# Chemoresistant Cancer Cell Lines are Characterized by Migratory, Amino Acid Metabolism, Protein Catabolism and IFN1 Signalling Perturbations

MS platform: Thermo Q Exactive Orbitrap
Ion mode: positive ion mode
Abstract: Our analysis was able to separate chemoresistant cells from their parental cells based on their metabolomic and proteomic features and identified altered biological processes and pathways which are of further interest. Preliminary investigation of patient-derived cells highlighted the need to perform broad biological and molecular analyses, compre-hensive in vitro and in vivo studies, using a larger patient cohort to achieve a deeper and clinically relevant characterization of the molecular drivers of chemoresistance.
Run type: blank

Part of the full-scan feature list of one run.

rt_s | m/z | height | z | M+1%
1622 | 269.9762 | 1.4e6 | - | -
1622 | 189.8812 | 1.4e6 | - | -
1623 | 212.0951 | 1.4e8 | 1 | 8
1623 | 130.9666 | 1.4e7 | - | -
1623 | 219.8993 | 2.5e6 | 1 | 6
1624 | 176.9616 | 1.6e6 | - | -
1624 | 349.7663 | 1.3e6 | - | -
1625 | 346.9820 | 1.4e6 | - | -
1626 | 308.0910 | 3.6e6 | 1 | 17
1626 | 257.1527 | 2.1e6 | - | -
1626 | 313.9834 | 1.6e6 | - | -
1627 | 349.2648 | 3.2e6 | - | -
1631 | 288.2533 | 1.0e7 | - | -
1631 | 279.1590 | 5.1e6 | 1 | 15
1631 | 362.7888 | 2.1e6 | - | -
1631 | 277.1992 | 2.0e6 | - | -
1631 | 149.0233 | 1.7e6 | - | -
1632 | 316.2847 | 2.4e6 | - | -
1632 | 260.2220 | 2.1e6 | - | -
1632 | 360.1806 | 1.4e6 | - | -
1632 | 340.2250 | 1.8e6 | - | -
1633 | 341.7640 | 4.7e6 | - | -
1633 | 340.2167 | 2.1e6 | - | -
1634 | 341.2624 | 2.8e7 | - | -
1634 | 289.2567 | 2.1e6 | - | -
1636 | 163.0755 | 1.7e6 | - | -
1637 | 340.2594 | 2.8e8 | 2 | 42
1640 | 331.2538 | 1.9e6 | - | -
1640 | 249.2060 | 1.6e6 | - | -
1640 | 327.0080 | 1.6e6 | - | -
1640 | 699.5459 | 1.3e6 | - | -
1641 | 498.4016 | 1.3e7 | - | -
1641 | 276.1958 | 9.1e6 | - | -
1641 | 400.2445 | 4.5e6 | - | -
1641 | 473.3785 | 1.5e6 | - | -
1641 | 215.1754 | 1.5e6 | - | -
1642 | 232.1907 | 3.8e6 | - | -
1642 | 158.1540 | 2.7e6 | - | -
1642 | 361.2437 | 1.4e6 | - | -
1643 | 329.0053 | 1.7e6 | - | -
